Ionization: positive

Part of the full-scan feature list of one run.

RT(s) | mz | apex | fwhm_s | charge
346 | 147.968 | 9.1e0 | 4 | -
347 | 114.976 | 1.2e1 | 3 | -
347 | 112.519 | 1.3e1 | 7 | -
347 | 111.522 | 1.1e1 | 11 | -
347 | 142.967 | 9.1e0 | 5 | -
348 | 112.016 | 4.1e1 | 5 | -
348 | 143.956 | 9.1e0 | 6 | -
349 | 171.991 | 2.5e1 | 6 | -
350 | 129.034 | 7.1e0 | 5 | -
350 | 102.022 | 1.2e1 | 5 | -
351 | 113.962 | 3.3e1 | 4 | -
351 | 102.512 | 1.0e1 | 4 | -
352 | 201.001 | 1.5e1 | 6 | -
352 | 184.960 | 1.1e1 | 6 | -
352 | 130.005 | 1.4e1 | 7 | -
353 | 113.967 | 3.1e1 | 5 | -
354 | 141.961 | 6.8e1 | 15 | -
354 | 129.043 | 7.1e0 | 6 | -
355 | 102.093 | 1.0e1 | 4 | -
358 | 128.957 | 3.3e1 | 3 | -
359 | 111.528 | 1.7e1 | 4 | -
359 | 113.020 | 9.1e0 | 8 | -
360 | 159.962 | 2.0e1 | 4 | -
361 | 142.972 | 8.9e0 | 8 | -
361 | 1463.976 | 1.0e1 | 4 | -
362 | 100.518 | 1.4e1 | 3 | -
362 | 113.971 | 3.0e1 | 5 | -
363 | 482.289 | 1.8e1 | 3 | -
365 | 158.008 | 2.8e1 | 4 | -
366 | 111.978 | 1.6e1 | 2 | -
366 | 130.005 | 1.0e1 | 6 | -
366 | 113.961 | 3.0e1 | 5 | -
367 | 671.175 | 1.6e1 | 3 | -
368 | 172.972 | 1.2e1 | 7 | -
368 | 141.962 | 4.9e1 | 7 | -
368 | 100.510 | 1.7e1 | 9 | -
368 | 111.519 | 1.6e1 | 5 | -
368 | 199.994 | 1.2e1 | 6 | -
368 | 145.944 | 1.0e1 | 4 | -
369 | 629.123 | 1.6e1 | 3 | -
369 | 130.011 | 1.4e1 | 4 | -
369 | 1463.856 | 6.1e0 | 6 | -
370 | 156.966 | 2.0e1 | 4 | -
371 | 115.962 | 1.3e1 | 5 | -
371 | 126.979 | 5.9e0 | 7 | -
371 | 110.020 | 3.8e1 | 14 | -
373 | 115.968 | 1.1e1 | 4 | -
373 | 186.959 | 8.1e1 | 7 | -
373 | 114.974 | 1.4e1 | 4 | -
373 | 102.097 | 7.1e0 | 9 | -
374 | 201.031 | 7.2e0 | 5 | -
374 | 113.031 | 5.1e0 | 4 | -
374 | 102.031 | 1.4e1 | 4 | -
375 | 112.517 | 1.2e1 | 7 | -
375 | 141.958 | 5.2e1 | 4 | -
376 | 112.019 | 4.4e1 | 3 | -
376 | 199.990 | 1.3e1 | 6 | -
376 | 101.053 | 8.1e0 | 4 | -
377 | 433.227 | 6.4e1 | 4 | 1
377 | 100.010 | 5.1e0 | 4 | -
378 | 145.944 | 1.2e1 | 6 | -
378 | 171.995 | 3.2e1 | 4 | -
380 | 110.021 | 4.3e1 | 8 | -
380 | 128.953 | 3.4e1 | 3 | -
381 | 112.014 | 5.7e1 | 4 | -
382 | 112.517 | 1.2e1 | 3 | -
383 | 128.944 | 1.9e1 | 5 | -
383 | 102.038 | 9.4e0 | 4 | -
384 | 143.958 | 1.8e1 | 4 | -
385 | 141.965 | 6.5e1 | 18 | -
385 | 874.178 | 6.1e1 | 5 | -
385 | 111.520 | 1.6e1 | 6 | -
385 | 844.231 | 1.5e1 | 3 | -
386 | 140.999 | 8.2e0 | 3 | -
386 | 210.913 | 6.7e0 | 4 | -
387 | 113.969 | 3.4e1 | 6 | -
388 | 419.071 | 1.9e1 | 4 | -
388 | 142.960 | 1.0e1 | 4 | -
388 | 110.016 | 3.7e1 | 4 | -
388 | 100.507 | 1.6e1 | 4 | -
389 | 112.020 | 5.3e1 | 10 | -
390 | 258.889 | 1.5e1 | 4 | -
390 | 141.000 | 1.0e1 | 3 | -
391 | 128.961 | 4.2e1 | 7 | -
391 | 156.973 | 2.5e1 | 7 | -
392 | 184.973 | 2.9e1 | 8 | -
394 | 126.963 | 7.1e0 | 4 | -
394 | 110.021 | 4.7e1 | 12 | -
394 | 113.963 | 3.5e1 | 4 | -
394 | 145.924 | 1.2e1 | 2 | -
395 | 111.514 | 1.5e1 | 5 | -
395 | 154.994 | 2.1e1 | 5 | -
395 | 147.973 | 1.1e1 | 3 | -
395 | 185.995 | 5.3e0 | 5 | -
397 | 158.008 | 4.0e1 | 11 | -
397 | 184.991 | 3.7e1 | 4 | -
397 | 182.975 | 2.7e1 | 3 | -
397 | 102.020 | 1.6e1 | 5 | -
397 | 142.970 | 1.1e1 | 5 | -
397 | 129.035 | 1.0e1 | 4 | -
398 | 210.927 | 6.1e0 | 3 | -
399 | 801.246 | 1.1e1 | 4 | -
401 | 111.980 | 1.1e1 | 6 | -
401 | 238.936 | 6.1e0 | 6 | -
401 | 224.000 | 1.4e1 | 4 | -
402 | 130.012 | 1.6e1 | 8 | -
402 | 210.940 | 9.1e0 | 4 | -
402 | 275.874 | 9.1e0 | 5 | -
402 | 113.968 | 4.6e1 | 9 | -
403 | 131.968 | 6.1e0 | 5 | -
404 | 282.925 | 7.6e0 | 3 | -
405 | 113.012 | 1.1e1 | 6 | -
405 | 165.986 | 9.1e0 | 6 | -
405 | 117.938 | 6.1e0 | 6 | -
405 | 130.014 | 2.0e1 | 4 | -
405 | 1461.799 | 8.1e0 | 3 | -
405 | 202.939 | 7.1e0 | 6 | -
407 | 128.960 | 3.4e1 | 3 | -
407 | 112.518 | 1.6e1 | 2 | -
407 | 169.977 | 2.0e1 | 6 | -
409 | 102.032 | 1.3e1 | 6 | -
409 | 113.966 | 4.1e1 | 7 | -
409 | 172.000 | 2.8e1 | 4 | -
409 | 282.924 | 1.1e1 | 3 | -
410 | 159.963 | 2.8e1 | 3 | -
410 | 110.521 | 1.0e1 | 7 | -
411 | 115.961 | 9.1e0 | 4 | -
413 | 112.018 | 7.0e1 | 14 | -
413 | 112.960 | 1.3e1 | 6 | -
414 | 113.969 | 2.9e1 | 5 | -
414 | 101.049 | 7.0e0 | 4 | -
414 | 158.006 | 3.4e1 | 9 | -
415 | 128.960 | 3.3e1 | 4 | -
415 | 159.967 | 3.0e1 | 4 | -
415 | 112.529 | 8.1e0 | 3 | -
415 | 391.275 | 6.1e0 | 5 | -
417 | 139.027 | 1.2e1 | 3 | -
417 | 165.971 | 4.1e0 | 3 | -
418 | 128.950 | 2.5e1 | 3 | -
421 | 599.303 | 4.5e1 | 6 | -
421 | 111.519 | 2.2e1 | 7 | -
421 | 157.035 | 6.1e0 | 5 | -
422 | 110.019 | 4.2e1 | 4 | -
422 | 113.965 | 3.3e1 | 7 | -
422 | 148.972 | 6.1e0 | 4 | -
422 | 141.964 | 6.1e1 | 11 | -
422 | 129.044 | 1.1e1 | 4 | -
423 | 100.510 | 2.2e1 | 14 | -
423 | 145.949 | 1.6e1 | 5 | -
423 | 115.965 | 8.1e0 | 2 | -
423 | 101.044 | 1.0e1 | 3 | -
424 | 171.994 | 3.3e1 | 5 | -
424 | 236.950 | 2.0e1 | 4 | -
424 | 111.980 | 1.2e1 | 5 | -
425 | 332.068 | 2.4e1 | 3 | -
425 | 112.520 | 1.3e1 | 4 | -
426 | 169.978 | 1.9e1 | 3 | -
426 | 147.975 | 1.1e1 | 4 | -
426 | 153.954 | 7.1e0 | 3 | -
426 | 128.954 | 3.8e1 | 6 | -
426 | 130.011 | 1.4e1 | 8 | -
428 | 184.994 | 3.9e1 | 4 | -
428 | 110.023 | 5.0e1 | 8 | -
428 | 102.031 | 1.9e1 | 5 | -
428 | 188.998 | 5.7e0 | 5 | -
429 | 234.950 | 9.1e0 | 4 | -
430 | 129.040 | 9.2e0 | 8 | -
430 | 275.890 | 9.1e0 | 4 | -
431 | 201.006 | 1.7e1 | 5 | -
431 | 143.055 | 7.1e0 | 3 | -
431 | 124.960 | 5.1e0 | 6 | -
432 | 184.985 | 3.8e1 | 6 | -
432 | 156.969 | 2.7e1 | 4 | -
432 | 112.515 | 1.3e1 | 5 | -
432 | 187.954 | 9.2e0 | 4 | -
432 | 142.981 | 8.7e0 | 9 | -
432 | 110.019 | 4.7e1 | 6 | -
432 | 111.981 | 1.1e1 | 4 | -
433 | 113.018 | 1.6e1 | 3 | -
434 | 141.963 | 6.3e1 | 10 | -
434 | 111.521 | 2.5e1 | 14 | -
434 | 147.972 | 7.1e0 | 6 | -
435 | 110.525 | 6.7e0 | 6 | -
435 | 114.974 | 1.2e1 | 4 | -
436 | 113.964 | 4.4e1 | 14 | -
436 | 140.993 | 1.6e1 | 4 | -
436 | 130.016 | 1.0e1 | 4 | -
436 | 117.928 | 6.1e0 | 8 | -
438 | 199.987 | 1.4e1 | 4 | -
438 | 148.963 | 7.1e0 | 4 | -
438 | 528.170 | 1.7e1 | 5 | -
438 | 115.960 | 6.6e0 | 9 | -
439 | 142.984 | 9.1e0 | 4 | -
439 | 159.959 | 2.4e1 | 6 | -
440 | 154.999 | 2.3e1 | 4 | -
440 | 258.888 | 1.9e1 | 5 | -
440 | 126.969 | 1.2e1 | 4 | -
440 | 112.019 | 7.9e1 | 18 | -
440 | 171.997 | 3.6e1 | 4 | -
440 | 156.974 | 3.6e1 | 4 | -
440 | 114.977 | 1.1e1 | 5 | -
440 | 112.975 | 9.0e0 | 5 | -
441 | 139.030 | 1.1e1 | 7 | -
441 | 169.988 | 1.7e1 | 4 | -
442 | 145.957 | 1.7e1 | 5 | -
442 | 109.022 | 6.1e0 | 4 | -
443 | 155.008 | 1.5e1 | 3 | -
443 | 149.957 | 2.3e1 | 5 | -
444 | 185.125 | 5.1e0 | 5 | -
444 | 171.992 | 2.9e1 | 4 | -
444 | 241.887 | 2.3e1 | 3 | -
446 | 111.520 | 2.3e1 | 9 | -
446 | 109.028 | 7.1e0 | 7 | -
447 | 130.000 | 1.9e1 | 4 | -
447 | 303.872 | 1.6e1 | 4 | -
447 | 126.963 | 9.1e0 | 3 | -
447 | 145.942 | 1.5e1 | 6 | -
447 | 143.044 | 9.7e0 | 3 | -
447 | 112.956 | 6.1e0 | 5 | -
449 | 110.020 | 5.2e1 | 8 | -
449 | 182.984 | 4.1e1 | 12 | -
449 | 143.960 | 2.0e1 | 4 | -
449 | 113.017 | 1.6e1 | 6 | -
450 | 128.955 | 3.5e1 | 3 | -
450 | 141.003 | 1.3e1 | 5 | -
450 | 124.967 | 3.0e0 | 3 | -
451 | 110.022 | 5.5e1 | 5 | -
451 | 149.958 | 2.4e1 | 4 | -
452 | 158.006 | 3.1e1 | 3 | -
452 | 112.015 | 6.7e1 | 6 | -
452 | 156.981 | 2.7e1 | 9 | -
452 | 147.122 | 1.2e1 | 5 | -
453 | 112.523 | 1.2e1 | 6 | -
454 | 142.966 | 1.4e1 | 4 | -
455 | 184.989 | 4.4e1 | 6 | -
455 | 113.967 | 4.9e1 | 20 | -
456 | 301.255 | 1.4e1 | 5 | -
456 | 204.982 | 5.1e0 | 3 | -
457 | 171.998 | 2.7e1 | 8 | -
457 | 199.984 | 1.6e1 | 8 | -
458 | 238.950 | 7.1e0 | 4 | -
458 | 141.967 | 6.6e1 | 6 | -
458 | 110.018 | 5.3e1 | 9 | -
458 | 147.964 | 9.1e0 | 3 | -
459 | 149.953 | 2.4e1 | 6 | -
459 | 112.515 | 1.1e1 | 3 | -
460 | 145.960 | 1.2e1 | 9 | -
460 | 157.999 | 2.0e1 | 5 | -
461 | 111.519 | 2.0e1 | 13 | -
461 | 268.076 | 3.8e1 | 4 | -
461 | 285.125 | 1.6e1 | 4 | -
462 | 237.149 | 8.6e1 | 4 | -
462 | 156.971 | 2.9e1 | 4 | -
462 | 143.980 | 8.1e0 | 4 | -
463 | 113.964 | 3.8e1 | 5 | -
463 | 102.010 | 1.0e1 | 6 | -
464 | 714.069 | 5.1e0 | 4 | -
465 | 187.955 | 1.4e1 | 3 | -
465 | 182.981 | 3.3e1 | 3 | -
465 | 159.970 | 2.6e1 | 6 | -
465 | 201.008 | 1.5e1 | 4 | -
466 | 141.963 | 5.8e1 | 6 | -
466 | 169.978 | 1.9e1 | 6 | -
466 | 145.938 | 1.7e1 | 4 | -
467 | 143.958 | 1.9e1 | 3 | -
467 | 110.021 | 5.6e1 | 7 | -
467 | 100.012 | 5.1e0 | 4 | -
468 | 102.030 | 1.4e1 | 4 | -
468 | 112.524 | 1.7e1 | 10 | -
468 | 100.012 | 5.1e0 | 4 | -
469 | 153.001 | 6.1e0 | 5 | -
469 | 100.507 | 2.2e1 | 5 | -
469 | 110.523 | 1.2e1 | 2 | -
470 | 154.996 | 3.2e1 | 4 | -
470 | 146.979 | 5.1e0 | 4 | -
471 | 143.965 | 1.7e1 | 4 | -
472 | 111.979 | 9.6e0 | 3 | -
473 | 241.892 | 2.8e1 | 5 | -
474 | 201.004 | 1.4e1 | 5 | -
475 | 100.514 | 2.5e1 | 6 | -
475 | 171.993 | 3.8e1 | 6 | -
475 | 111.521 | 3.7e1 | 6 | -
475 | 223.982 | 1.0e1 | 3 | -
476 | 638.237 | 7.4e1 | 6 | -
476 | 112.961 | 1.0e1 | 7 | -
478 | 149.956 | 2.1e1 | 9 | -
478 | 130.015 | 1.6e1 | 3 | -
478 | 602.312 | 1.1e1 | 5 | -
479 | 110.022 | 5.6e1 | 5 | -
479 | 113.967 | 4.1e1 | 9 | -
479 | 182.985 | 4.0e1 | 3 | -
479 | 156.968 | 2.2e1 | 3 | -
479 | 566.268 | 5.6e0 | 4 | -
480 | 141.960 | 6.5e1 | 10 | -
480 | 102.035 | 1.2e1 | 7 | -
480 | 102.087 | 6.1e0 | 6 | -
480 | 113.016 | 1.8e1 | 6 | -
480 | 114.969 | 9.1e0 | 6 | -
481 | 128.957 | 4.5e1 | 7 | -
481 | 129.047 | 6.5e0 | 3 | -
483 | 199.987 | 1.7e1 | 5 | -
483 | 117.933 | 9.1e0 | 5 | -
484 | 557.156 | 1.3e1 | 5 | -
484 | 313.895 | 7.4e0 | 3 | -
485 | 301.261 | 1.6e1 | 5 | -
485 | 188.966 | 6.1e0 | 6 | -
486 | 110.018 | 6.3e1 | 6 | -
486 | 113.962 | 3.8e1 | 7 | -
486 | 101.043 | 8.5e0 | 4 | -
486 | 149.045 | 4.1e0 | 4 | -
486 | 112.512 | 1.3e1 | 3 | -
487 | 112.536 | 7.3e0 | 6 | -
489 | 184.980 | 4.5e1 | 4 | -
489 | 170.009 | 7.1e0 | 4 | -
489 | 109.526 | 6.9e0 | 7 | -
490 | 112.961 | 1.2e1 | 4 | -
490 | 125.982 | 1.2e1 | 4 | -
490 | 129.038 | 8.1e0 | 6 | -
490 | 236.944 | 2.4e1 | 4 | -
490 | 142.987 | 1.0e1 | 8 | -
491 | 141.963 | 7.2e1 | 8 | -
491 | 143.958 | 2.0e1 | 3 | -
491 | 113.007 | 1.0e1 | 2 | -
491 | 110.022 | 6.0e1 | 5 | -
491 | 113.967 | 4.1e1 | 5 | -
491 | 114.021 | 5.4e0 | 6 | -
492 | 111.522 | 2.6e1 | 5 | -
492 | 201.015 | 2.2e1 | 3 | -
492 | 114.983 | 9.1e0 | 2 | -
492 | 157.997 | 1.9e1 | 6 | -
493 | 146.971 | 8.1e0 | 3 | -
493 | 172.001 | 3.6e1 | 4 | -
494 | 126.968 | 7.1e0 | 5 | -
494 | 100.507 | 2.1e1 | 5 | -
494 | 110.517 | 8.1e0 | 4 | -
495 | 110.020 | 6.0e1 | 14 | -
496 | 128.954 | 4.5e1 | 8 | -
496 | 176.973 | 1.3e1 | 5 | -
496 | 100.012 | 8.0e0 | 4 | -
496 | 119.054 | 6.5e0 | 5 | -
497 | 114.971 | 7.1e0 | 3 | -
498 | 149.960 | 2.6e1 | 7 | -
498 | 113.028 | 8.8e0 | 4 | -
498 | 165.988 | 1.0e1 | 3 | -
498 | 208.960 | 4.1e0 | 4 | -
499 | 101.075 | 8.1e0 | 3 | -
500 | 250.185 | 1.9e1 | 4 | -
501 | 113.966 | 3.6e1 | 4 | -
501 | 149.952 | 1.9e1 | 10 | -
501 | 147.971 | 1.2e1 | 8 | -
501 | 159.970 | 3.2e1 | 12 | -
502 | 113.052 | 3.8e0 | 4 | -
503 | 117.930 | 9.0e0 | 5 | -
503 | 143.033 | 7.1e0 | 4 | -
503 | 101.079 | 1.2e1 | 3 | -
504 | 102.026 | 1.5e1 | 4 | -
504 | 110.512 | 1.1e1 | 4 | -
504 | 112.954 | 7.1e0 | 5 | -
506 | 128.958 | 4.1e1 | 14 | -
506 | 238.932 | 9.1e0 | 5 | -
506 | 306.901 | 5.1e0 | 6 | -
507 | 101.058 | 8.4e0 | 4 | -
507 | 126.960 | 7.5e0 | 6 | -
507 | 408.827 | 5.3e0 | 4 | -
509 | 171.996 | 3.9e1 | 3 | -
509 | 158.001 | 2.5e1 | 6 | -
510 | 110.017 | 4.8e1 | 4 | -
510 | 143.046 | 7.1e0 | 5 | -
511 | 265.115 | 2.1e1 | 6 | -
511 | 143.956 | 2.0e1 | 3 | -
513 | 171.145 | 3.0e0 | 4 | -
513 | 171.990 | 3.9e1 | 6 | -
514 | 100.508 | 3.1e1 | 22 | -
514 | 112.964 | 1.3e1 | 4 | -
515 | 176.976 | 9.1e0 | 6 | -
515 | 184.985 | 5.7e1 | 7 | -
515 | 113.009 | 1.6e1 | 4 | -
516 | 112.512 | 1.6e1 | 5 | -
516 | 110.517 | 1.1e1 | 9 | -
516 | 166.991 | 4.1e0 | 5 | -
517 | 143.964 | 2.7e1 | 5 | -
517 | 299.916 | 6.1e0 | 2 | -
518 | 117.938 | 1.2e1 | 7 | -
518 | 147.960 | 1.0e1 | 4 | -
518 | 223.985 | 9.1e0 | 4 | -
519 | 139.986 | 2.1e1 | 5 | -
519 | 109.020 | 5.1e0 | 4 | -
519 | 101.067 | 1.1e1 | 7 | -
521 | 100.013 | 1.4e1 | 3 | -
522 | 143.961 | 2.2e1 | 6 | -
524 | 230.248 | 1.4e1 | 7 | -
524 | 171.996 | 3.5e1 | 8 | -
525 | 154.994 | 3.7e1 | 5 | -
525 | 169.977 | 1.2e1 | 3 | -
525 | 109.514 | 5.1e0 | 6 | -
526 | 141.963 | 8.0e1 | 9 | -
526 | 115.975 | 8.1e0 | 6 | -
526 | 113.966 | 4.5e1 | 10 | -
526 | 147.052 | 1.0e1 | 4 | -
526 | 165.991 | 1.0e1 | 4 | -
